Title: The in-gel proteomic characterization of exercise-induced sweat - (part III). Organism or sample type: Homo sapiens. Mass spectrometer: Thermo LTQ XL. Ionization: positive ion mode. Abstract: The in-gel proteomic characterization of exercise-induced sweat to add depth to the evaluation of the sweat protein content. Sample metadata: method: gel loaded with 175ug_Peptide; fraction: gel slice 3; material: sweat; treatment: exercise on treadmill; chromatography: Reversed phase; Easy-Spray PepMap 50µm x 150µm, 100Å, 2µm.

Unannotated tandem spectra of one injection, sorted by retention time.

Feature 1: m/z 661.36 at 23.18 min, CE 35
546.86  19, 617.35  26,
624.91  16, 625.85  15,
626.57  17, 631.11  16,
642.20  38, 642.98  100,
643.61  52, 644.35  51

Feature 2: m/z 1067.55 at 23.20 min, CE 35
867.52  11, 893.47  16,
911.59  100, 1005.62  14,
1007.75  8, 1023.52  36,
1031.36  7, 1037.61  18,
1048.86  13, 1049.59  47

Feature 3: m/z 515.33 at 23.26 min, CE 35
175.15  27, 242.17  17,
257.13  39, 400.76  14,
480.23  35, 481.30  31,
496.35  26, 497.03  100,
498.28  75, 505.46  16

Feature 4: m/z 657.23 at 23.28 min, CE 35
203.92  30, 274.23  10,
292.01  9, 366.13  100,
542.77  10, 563.91  10,
621.02  10, 637.87  9,
638.76  45, 639.53  22

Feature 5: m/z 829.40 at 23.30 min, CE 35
424.16  55, 442.21  50,
555.26  62, 603.33  67,
714.68  44, 793.48  27,
810.09  32, 810.79  76,
811.56  100, 812.39  63

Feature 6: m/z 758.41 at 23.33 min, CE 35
643.83  24, 663.65  11,
694.53  16, 698.49  14,
714.47  16, 722.21  24,
723.40  9, 739.91  100,
740.71  51, 741.39  43

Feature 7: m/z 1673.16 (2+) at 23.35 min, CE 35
1074.14  53, 1132.27  61,
1341.51  62, 1484.10  46,
1490.03  62, 1526.49  74,
1527.16  100, 1622.66  50,
1654.72  48, 1683.84  56

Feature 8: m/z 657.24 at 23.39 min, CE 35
204.09  38, 274.10  15,
292.05  12, 366.09  100,
543.11  5, 562.81  5,
612.38  4, 621.06  6,
638.78  29, 639.63  9

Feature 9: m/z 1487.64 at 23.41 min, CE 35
994.56  6, 1121.43  11,
1138.40  4, 1221.53  25,
1323.49  5, 1324.59  5,
1341.62  100, 1383.61  3,
1469.58  9, 1470.66  5

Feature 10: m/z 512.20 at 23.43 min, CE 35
167.99  47, 186.11  20,
203.98  98, 366.14  68,
467.90  14, 491.76  15,
493.19  35, 494.01  100,
495.01  37, 502.90  18

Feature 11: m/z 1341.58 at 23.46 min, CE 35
606.33  21, 848.51  22,
1121.55  47, 1138.56  24,
1221.60  100, 1232.52  20,
1250.52  27, 1322.99  13,
1323.67  49, 1324.62  35

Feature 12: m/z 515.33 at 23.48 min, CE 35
175.12  18, 242.09  23,
257.23  27, 420.72  17,
478.86  13, 480.21  22,
481.33  31, 495.94  19,
497.03  100, 498.22  98

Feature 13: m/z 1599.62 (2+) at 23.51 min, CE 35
1089.39  8, 1198.73  7,
1271.40  10, 1272.09  22,
1341.64  12, 1342.72  8,
1381.25  17, 1417.41  16,
1454.27  100, 1487.60  12

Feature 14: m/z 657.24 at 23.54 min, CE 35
204.07  37, 274.19  15,
291.97  14, 366.02  100,
542.96  6, 562.81  7,
621.03  7, 638.59  32,
639.38  21, 647.50  11

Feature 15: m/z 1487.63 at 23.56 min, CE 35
848.39  3, 994.64  4,
1121.58  11, 1138.43  6,
1221.62  22, 1323.72  6,
1324.62  5, 1341.68  100,
1469.66  10, 1470.56  6

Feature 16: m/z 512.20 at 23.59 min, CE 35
167.93  36, 186.12  18,
203.90  74, 366.07  55,
467.95  14, 493.11  20,
493.90  100, 494.96  35,
502.59  20, 511.85  13

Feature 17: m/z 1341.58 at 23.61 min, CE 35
606.37  18, 848.45  16,
1103.98  7, 1121.46  44,
1138.71  19, 1221.51  100,
1250.60  20, 1322.91  12,
1323.69  36, 1324.61  14

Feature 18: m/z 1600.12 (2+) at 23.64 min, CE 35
935.28  25, 1089.05  23,
1190.29  38, 1198.56  34,
1271.60  40, 1305.64  25,
1341.70  27, 1380.89  100,
1453.97  84, 1554.02  45

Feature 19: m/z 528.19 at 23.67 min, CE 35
204.00  48, 366.08  71,
433.92  22, 483.67  24,
492.02  23, 507.97  22,
509.57  100, 510.26  75,
510.98  31, 518.31  27

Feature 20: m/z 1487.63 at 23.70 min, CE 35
606.14  4, 1104.43  4,
1121.59  10, 1138.68  6,
1221.57  26, 1323.49  4,
1324.53  4, 1341.61  100,
1469.67  8, 1470.71  5

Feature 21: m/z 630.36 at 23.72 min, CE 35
386.30  8, 516.06  8,
586.30  7, 593.72  5,
595.45  5, 599.28  4,
609.93  5, 611.95  33,
613.27  100, 620.89  6

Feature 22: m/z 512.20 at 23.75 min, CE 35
168.00  35, 185.99  15,
204.07  76, 366.18  56,
417.94  16, 467.55  17,
476.03  14, 493.32  37,
494.03  100, 495.02  21

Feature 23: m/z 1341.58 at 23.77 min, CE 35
606.22  15, 848.46  21,
1120.61  9, 1121.46  28,
1138.70  20, 1221.55  100,
1232.63  11, 1250.48  15,
1323.60  41, 1324.63  21

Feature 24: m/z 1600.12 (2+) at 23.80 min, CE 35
1138.53  19, 1271.49  78,
1276.24  29, 1341.73  44,
1453.99  100, 1487.65  40,
1505.14  27, 1525.93  21,
1582.61  26, 1868.61  24

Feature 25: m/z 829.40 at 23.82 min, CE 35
424.12  39, 442.16  46,
555.26  62, 603.40  51,
714.63  28, 734.77  17,
793.10  21, 810.66  52,
811.46  100, 812.35  44

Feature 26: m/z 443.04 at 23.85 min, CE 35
200.07  36, 232.06  11,
265.01  33, 266.10  100,
323.08  17, 336.23  11,
407.05  7, 424.18  40,
424.98  51, 426.07  58

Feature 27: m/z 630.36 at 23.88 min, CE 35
386.36  10, 515.83  6,
586.12  7, 593.87  10,
595.30  6, 609.93  6,
611.53  40, 612.44  66,
613.40  100, 621.15  6

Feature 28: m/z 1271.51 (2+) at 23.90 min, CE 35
935.04  21, 1015.98  21,
1088.86  22, 1117.67  17,
1198.26  23, 1198.87  32,
1253.41  17, 1341.57  100,
1342.74  21, 1487.60  65

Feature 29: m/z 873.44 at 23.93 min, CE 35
418.21  23, 612.36  20,
740.42  21, 758.54  35,
837.04  13, 838.52  9,
842.76  9, 854.97  46,
855.79  30, 856.49  100

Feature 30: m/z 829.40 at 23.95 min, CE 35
424.15  40, 442.14  52,
555.51  28, 589.42  15,
603.42  44, 714.73  26,
792.71  27, 810.66  100,
811.49  91, 812.44  33

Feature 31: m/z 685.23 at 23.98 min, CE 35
365.98  18, 539.38  17,
557.35  100, 570.82  18,
624.33  27, 649.00  16,
665.59  15, 666.69  81,
667.49  62, 668.42  19

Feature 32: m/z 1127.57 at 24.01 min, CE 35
479.20  7, 497.27  23,
514.34  76, 869.99  5,
870.62  100, 953.38  6,
999.55  8, 1092.51  7,
1109.59  32, 1110.62  34

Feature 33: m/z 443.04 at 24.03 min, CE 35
156.02  7, 200.03  28,
231.97  8, 264.91  27,
266.01  100, 323.10  12,
336.13  10, 424.16  25,
425.07  48, 426.11  43

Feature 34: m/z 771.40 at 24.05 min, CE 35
288.19  17, 497.37  5,
514.33  45, 693.34  4,
735.26  4, 736.31  2,
752.81  13, 753.48  87,
754.43  100

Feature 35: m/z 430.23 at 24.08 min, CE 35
154.96  13, 240.09  16,
258.05  19, 276.09  11,
284.12  71, 302.22  22,
333.22  21, 394.13  15,
411.39  19, 412.18  100

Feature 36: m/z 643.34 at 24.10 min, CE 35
288.22  30, 338.17  3,
417.21  3, 514.26  100,
612.96  3, 625.32  89,
626.41  5, 633.40  5,
634.38  3

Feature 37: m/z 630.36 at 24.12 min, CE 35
556.86  8, 590.93  11,
595.28  6, 599.30  6,
600.03  30, 611.13  9,
612.14  61, 613.38  100,
620.68  21, 621.43  16

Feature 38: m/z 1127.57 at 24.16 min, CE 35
454.29  5, 497.37  17,
514.33  66, 614.35  5,
870.52  100, 953.43  5,
999.66  6, 1092.52  5,
1109.59  31, 1110.58  31

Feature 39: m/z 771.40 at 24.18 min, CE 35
288.26  16, 497.31  5,
514.32  44, 693.49  3,
735.47  4, 736.42  3,
752.03  2, 753.42  100,
754.42  97

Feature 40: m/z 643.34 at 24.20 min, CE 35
288.18  28, 338.08  4,
514.35  100, 607.19  3,
612.98  3, 624.82  18,
625.45  78, 626.36  5,
633.62  5, 634.34  3

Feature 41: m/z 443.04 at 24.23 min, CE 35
200.02  35, 231.98  11,
264.94  32, 266.03  100,
323.04  21, 336.07  12,
407.15  6, 424.27  34,
425.12  38, 426.00  46

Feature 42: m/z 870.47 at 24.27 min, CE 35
288.21  38, 340.10  8,
497.26  23, 514.38  100,
625.36  6, 755.60  9,
834.06  11, 835.54  20,
852.08  59, 853.35  27

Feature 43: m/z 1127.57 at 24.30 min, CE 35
454.26  5, 497.31  18,
514.34  73, 870.47  100,
953.42  5, 999.55  7,
1092.56  7, 1108.77  6,
1109.69  31, 1110.71  34

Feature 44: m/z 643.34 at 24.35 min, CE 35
288.15  29, 338.26  3,
417.25  2, 514.36  100,
613.12  4, 624.83  21,
625.43  83, 626.37  4,
633.04  3, 633.87  6

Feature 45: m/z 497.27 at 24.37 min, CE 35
227.08  20, 255.04  23,
340.26  29, 368.23  30,
384.25  20, 453.79  17,
454.39  62, 478.59  41,
479.28  100, 480.26  62

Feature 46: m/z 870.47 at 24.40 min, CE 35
288.12  31, 496.71  14,
497.45  14, 514.30  100,
755.86  11, 834.04  9,
835.57  17, 851.70  27,
852.43  39, 853.48  21

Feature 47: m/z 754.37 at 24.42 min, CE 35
288.22  63, 497.12  23,
514.30  100, 639.90  8,
693.32  9, 718.15  10,
719.26  9, 735.60  80,
736.51  55, 737.46  17

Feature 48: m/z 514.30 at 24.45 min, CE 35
175.11  6, 226.98  3,
271.12  6, 288.16  100,
340.25  3, 454.19  2,
478.28  7, 495.44  3,
496.25  13, 497.26  13

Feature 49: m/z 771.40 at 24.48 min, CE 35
288.16  19, 497.32  6,
514.36  48, 693.50  3,
735.40  4, 736.35  3,
751.98  3, 752.87  16,
753.52  97, 754.46  100

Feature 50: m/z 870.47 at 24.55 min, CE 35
288.15  40, 497.26  24,
514.31  100, 755.83  11,
833.96  9, 835.25  18,
839.55  8, 851.39  27,
852.42  69, 853.52  22

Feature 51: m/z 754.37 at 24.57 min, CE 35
288.17  63, 467.20  9,
497.28  24, 514.37  100,
639.89  9, 694.37  8,
717.96  11, 735.60  89,
736.57  66, 737.44  11

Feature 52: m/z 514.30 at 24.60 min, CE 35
175.13  7, 270.31  3,
271.25  5, 288.20  100,
340.27  2, 478.24  7,
479.32  2, 495.56  4,
496.28  12, 497.35  14

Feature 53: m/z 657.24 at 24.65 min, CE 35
204.05  24, 366.12  100,
542.83  16, 612.89  18,
626.27  17, 638.26  34,
639.02  93, 639.99  23,
647.47  25, 648.14  17

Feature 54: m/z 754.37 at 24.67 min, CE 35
288.27  47, 466.96  8,
497.37  22, 514.36  100,
717.91  8, 723.82  9,
735.41  52, 736.35  78,
737.41  21, 744.31  10

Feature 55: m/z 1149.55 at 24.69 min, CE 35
636.46  6, 862.49  7,
975.69  8, 992.92  8,
993.60  100, 1003.52  7,
1089.50  56, 1130.80  15,
1131.57  90, 1132.65  6

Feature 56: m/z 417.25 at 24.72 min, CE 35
175.15  18, 288.19  100,
329.03  10, 372.99  8,
381.11  9, 382.18  14,
398.33  7, 399.08  98,
400.17  19, 407.82  6

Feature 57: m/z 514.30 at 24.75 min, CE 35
175.15  7, 271.18  5,
288.21  100, 340.15  3,
478.33  5, 479.29  3,
496.15  15, 497.28  13

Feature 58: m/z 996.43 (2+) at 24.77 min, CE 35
603.47  14, 826.98  10,
955.36  13, 960.16  9,
964.44  100, 965.10  38,
977.72  46, 978.65  34,
1204.73  42, 1389.41  18

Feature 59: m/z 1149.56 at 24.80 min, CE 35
736.44  5, 862.50  8,
975.48  10, 993.56  100,
1003.28  5, 1089.64  49,
1113.61  6, 1114.48  6,
1130.97  17, 1131.61  81

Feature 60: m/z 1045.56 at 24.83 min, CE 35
1003.96  8, 1004.98  15,
1009.90  9, 1012.73  6,
1013.90  7, 1015.65  12,
1017.94  13, 1018.82  6,
1027.20  100, 1028.24  20

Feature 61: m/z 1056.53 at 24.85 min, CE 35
514.44  13, 870.56  24,
1007.28  15, 1015.56  12,
1023.92  11, 1028.89  12,
1029.64  15, 1037.23  15,
1038.13  100, 1039.37  25

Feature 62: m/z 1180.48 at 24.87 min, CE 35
923.31  24, 1035.58  22,
1102.36  18, 1103.48  43,
1119.61  20, 1120.51  44,
1121.42  100, 1161.82  20,
1162.50  39, 1163.47  87

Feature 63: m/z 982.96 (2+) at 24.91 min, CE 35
603.41  11, 787.30  7,
804.99  15, 942.44  100,
951.00  12, 964.28  14,
965.26  38, 966.23  7,
1160.59  28, 1345.43  10

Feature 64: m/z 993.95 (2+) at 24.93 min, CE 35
603.36  11, 921.26  23,
944.49  13, 953.36  100,
954.13  35, 962.26  31,
975.79  38, 976.65  92,
1160.61  15, 1367.47  10

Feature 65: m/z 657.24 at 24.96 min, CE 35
204.01  35, 274.06  12,
366.11  100, 528.29  28,
563.87  9, 626.28  12,
638.56  65, 639.53  58,
647.18  15, 647.83  11

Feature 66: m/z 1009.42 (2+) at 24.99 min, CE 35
928.19  7, 959.97  7,
968.80  15, 969.63  12,
971.67  6, 978.83  14,
982.42  14, 983.06  12,
991.27  69, 992.10  100

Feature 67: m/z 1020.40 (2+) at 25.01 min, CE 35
970.68  12, 979.15  8,
979.83  28, 980.67  18,
984.90  7, 988.73  10,
993.24  9, 994.04  18,
1002.28  86, 1003.19  100

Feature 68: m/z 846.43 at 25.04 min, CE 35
603.43  10, 700.42  6,
717.11  6, 731.73  12,
772.97  4, 810.14  7,
826.49  5, 827.62  31,
828.53  65, 829.49  100

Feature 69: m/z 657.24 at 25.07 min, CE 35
204.07  38, 274.09  15,
292.15  11, 366.17  100,
528.34  18, 542.82  5,
627.00  7, 638.38  15,
639.24  35, 647.45  9

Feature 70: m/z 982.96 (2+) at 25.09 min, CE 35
603.40  12, 787.65  8,
805.06  13, 942.40  100,
951.00  16, 964.21  11,
965.19  32, 965.93  11,
1160.65  24, 1345.61  10

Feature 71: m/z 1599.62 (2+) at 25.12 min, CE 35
1271.82  49, 1341.64  20,
1342.43  15, 1373.24  14,
1381.59  21, 1454.05  100,
1454.67  49, 1487.57  32,
1488.69  21, 1544.40  14

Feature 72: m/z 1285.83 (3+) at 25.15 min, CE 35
948.50  36, 1139.62  52,
1182.05  32, 1187.46  45,
1211.95  33, 1212.69  32,
1251.02  35, 1267.20  100,
1267.95  30, 1323.01  33

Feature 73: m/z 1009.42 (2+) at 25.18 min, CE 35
603.51  8, 968.79  22,
969.75  17, 974.12  9,
977.62  9, 978.74  10,
982.52  9, 983.42  40,
991.73  100, 992.59  89

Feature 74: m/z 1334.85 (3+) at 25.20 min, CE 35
1140.16  78, 1151.48  33,
1188.40  28, 1236.58  51,
1237.29  100, 1314.14  32,
1316.59  46, 1672.43  59,
1828.85  34, 1855.03  27

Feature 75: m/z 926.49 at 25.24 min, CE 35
423.22  2, 651.30  3,
681.37  3, 698.44  100,
908.54  5, 909.49  3

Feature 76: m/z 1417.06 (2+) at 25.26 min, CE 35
934.77  8, 1015.97  9,
1088.94  19, 1117.58  10,
1190.38  15, 1198.41  38,
1271.46  100, 1341.65  40,
1487.66  46, 1868.65  11

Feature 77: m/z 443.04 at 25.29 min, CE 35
200.06  38, 231.90  10,
265.01  35, 266.11  100,
323.16  17, 336.18  12,
424.17  65, 425.11  81,
426.22  43, 433.31  11

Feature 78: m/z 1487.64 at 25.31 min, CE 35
752.47  4, 994.43  6,
1121.67  10, 1138.52  6,
1221.52  28, 1323.56  5,
1324.63  6, 1341.56  100,
1469.68  9, 1470.75  6

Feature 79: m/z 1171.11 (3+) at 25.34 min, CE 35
1074.25  19, 1153.51  23,
1201.77  22, 1209.86  13,
1282.74  100, 1347.21  16,
1427.94  33, 1428.56  26,
1465.63  11, 1610.79  19

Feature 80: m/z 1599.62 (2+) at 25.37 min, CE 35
1190.84  32, 1271.91  100,
1299.71  19, 1341.59  52,
1373.47  23, 1381.37  75,
1451.57  16, 1454.00  99,
1454.73  83, 1487.53  34

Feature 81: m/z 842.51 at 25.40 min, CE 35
272.19  16, 436.13  52,
454.27  20, 535.21  31,
553.29  24, 798.50  80,
812.56  23, 823.93  16,
824.56  100, 825.50  20

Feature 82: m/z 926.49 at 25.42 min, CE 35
423.24  2, 651.38  4,
681.45  2, 698.39  100,
752.31  2, 866.57  2,
908.46  6, 909.52  3

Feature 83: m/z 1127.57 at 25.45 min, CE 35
497.26  19, 514.32  73,
870.43  100, 953.52  7,
970.56  8, 1066.57  17,
1067.43  10, 1108.72  20,
1109.58  51, 1110.56  30

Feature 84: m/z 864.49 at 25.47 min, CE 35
664.46  5, 690.38  5,
708.47  66, 802.59  7,
803.67  5, 804.57  45,
820.57  25, 828.61  5,
846.43  100, 847.48  6

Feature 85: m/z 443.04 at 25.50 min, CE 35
200.03  29, 265.01  32,
265.95  100, 412.49  18,
413.52  14, 424.18  69,
425.07  92, 426.05  46,
433.87  30, 434.81  25

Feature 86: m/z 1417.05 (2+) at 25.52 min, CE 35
1117.52  12, 1190.61  16,
1198.34  36, 1199.01  29,
1271.37  100, 1271.99  84,
1341.63  46, 1487.59  46,
1488.76  16, 1868.75  12

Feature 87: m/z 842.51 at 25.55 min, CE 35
255.16  14, 272.14  17,
436.14  47, 454.16  22,
535.22  28, 553.31  24,
798.52  75, 812.54  22,
824.56  100, 825.52  19

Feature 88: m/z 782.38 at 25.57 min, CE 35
333.22  100, 432.13  46,
450.14  34, 480.19  58,
591.37  54, 600.27  54,
608.29  72, 618.25  86,
636.35  87, 764.41  69

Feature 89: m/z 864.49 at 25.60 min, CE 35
690.39  6, 708.44  74,
802.54  9, 803.64  6,
804.59  48, 820.50  30,
828.46  8, 845.85  11,
846.51  100, 847.51  8

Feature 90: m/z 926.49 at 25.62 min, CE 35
423.30  2, 651.38  3,
681.33  3, 698.41  100,
752.22  2, 890.30  3,
907.87  4, 908.56  6,
909.43  3

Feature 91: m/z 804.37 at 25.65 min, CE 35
490.22  6, 646.32  2,
658.33  4, 676.35  100,
760.57  4, 774.48  4,
785.35  3, 786.41  11

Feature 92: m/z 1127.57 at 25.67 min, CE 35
497.36  24, 514.27  72,
870.63  100, 970.69  7,
1029.79  7, 1066.66  9,
1108.30  8, 1109.20  43,
1109.81  18, 1110.58  35

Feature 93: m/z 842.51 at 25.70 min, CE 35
255.12  13, 272.18  16,
436.13  44, 454.19  19,
535.21  29, 553.28  22,
798.52  74, 812.56  19,
824.56  100, 825.55  16

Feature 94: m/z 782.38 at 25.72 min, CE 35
333.12  100, 432.27  47,
450.22  32, 480.26  71,
591.34  44, 600.24  51,
608.32  72, 618.28  84,
636.29  99, 764.45  72

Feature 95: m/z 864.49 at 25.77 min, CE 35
664.46  5, 690.44  5,
708.45  67, 802.57  7,
804.50  49, 820.50  29,
828.54  5, 834.57  5,
846.47  100, 847.57  7

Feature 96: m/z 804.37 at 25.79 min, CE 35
490.26  6, 646.49  3,
658.32  4, 676.35  100,
760.51  4, 774.43  4,
781.36  3, 785.60  7,
786.45  9, 794.57  3

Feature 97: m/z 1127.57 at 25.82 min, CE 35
497.28  16, 514.36  53,
870.53  100, 915.98  11,
1067.66  12, 1091.10  12,
1107.03  13, 1108.71  25,
1109.58  45, 1110.69  35

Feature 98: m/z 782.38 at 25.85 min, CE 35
333.15  95, 432.09  45,
450.18  28, 480.28  63,
591.26  51, 600.26  53,
608.44  72, 618.27  82,
636.33  100, 764.35  89

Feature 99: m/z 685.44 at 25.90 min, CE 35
497.41  2, 522.31  2,
539.34  15, 540.36  4,
557.34  100, 641.45  3,
667.56  8, 668.48  14

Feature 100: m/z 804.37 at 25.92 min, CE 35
490.17  6, 646.31  3,
658.31  4, 676.32  100,
739.51  3, 760.50  3,
774.38  5, 781.65  6,
786.19  19, 794.40  4

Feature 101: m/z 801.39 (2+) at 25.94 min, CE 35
728.66  20, 737.38  100,
738.09  45, 757.48  8,
770.58  5, 779.78  7,
782.82  9, 783.64  12,
792.71  22, 845.55  5

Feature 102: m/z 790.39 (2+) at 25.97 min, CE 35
673.60  100, 685.52  96,
717.19  31, 760.36  75,
771.25  37, 772.22  92,
845.58  96, 974.54  73,
1103.59  66, 1232.73  30

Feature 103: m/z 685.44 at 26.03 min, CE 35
513.45  2, 522.42  2,
539.34  16, 540.46  3,
557.32  100, 641.38  3,
666.75  3, 667.61  12,
668.48  10

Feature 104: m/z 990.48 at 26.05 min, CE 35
926.48  100, 972.54  4

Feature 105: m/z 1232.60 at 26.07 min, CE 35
717.53  6, 845.59  12,
974.59  9, 1086.47  40,
1103.90  21, 1104.57  40,
1196.36  10, 1197.25  6,
1214.59  100, 1215.74  8

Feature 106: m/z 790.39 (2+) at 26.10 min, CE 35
673.56  87, 685.52  100,
755.44  52, 760.38  92,
771.44  57, 772.07  58,
772.73  61, 845.52  79,
974.60  57, 1103.55  56

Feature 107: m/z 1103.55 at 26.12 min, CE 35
717.46  14, 845.54  29,
957.48  27, 974.74  25,
975.59  100, 1067.54  9,
1068.68  9, 1084.57  25,
1085.49  95, 1086.52  21

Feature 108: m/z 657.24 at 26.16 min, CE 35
204.07  34, 274.11  13,
292.07  12, 366.09  100,
613.05  7, 638.45  19,
639.24  37, 640.30  7,
647.56  9, 648.35  8

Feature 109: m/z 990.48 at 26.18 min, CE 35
926.52  100, 971.99  3

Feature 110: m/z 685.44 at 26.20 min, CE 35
366.24  3, 522.35  2,
539.32  15, 540.30  4,
557.35  100, 641.62  3,
650.51  3, 666.88  9,
667.62  14, 668.57  9

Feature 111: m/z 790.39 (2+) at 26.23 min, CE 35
673.38  52, 685.42  91,
755.21  45, 759.55  33,
760.39  98, 771.73  81,
772.52  100, 845.53  75,
974.43  41, 1103.51  53

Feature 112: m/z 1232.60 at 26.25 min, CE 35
717.51  8, 845.62  15,
974.64  12, 1086.57  29,
1103.80  19, 1104.57  54,
1134.80  6, 1196.49  13,
1213.91  15, 1214.62  100

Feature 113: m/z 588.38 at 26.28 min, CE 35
442.26  21, 459.66  7,
460.32  100, 474.08  8,
544.53  9, 553.35  8,
569.07  12, 570.18  67,
571.24  36, 578.65  9

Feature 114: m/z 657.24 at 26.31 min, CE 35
204.10  35, 274.05  9,
292.10  8, 366.15  100,
542.82  10, 626.99  9,
638.37  19, 639.12  52,
640.13  8, 647.41  15

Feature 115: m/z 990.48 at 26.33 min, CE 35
926.51  100, 971.83  2,
972.48  3

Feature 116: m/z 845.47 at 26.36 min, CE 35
699.41  18, 717.46  100,
784.52  35, 785.40  23,
800.56  32, 814.29  31,
823.09  19, 826.68  79,
827.52  68, 828.49  30

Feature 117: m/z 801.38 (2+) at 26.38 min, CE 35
728.29  10, 728.93  8,
737.63  100, 757.39  6,
779.23  7, 782.30  9,
783.21  30, 784.28  6,
792.24  12, 792.98  13

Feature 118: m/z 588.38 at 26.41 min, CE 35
442.16  20, 460.29  100,
473.94  7, 493.94  10,
552.02  7, 553.24  10,
569.35  15, 570.28  64,
571.24  31, 578.79  18
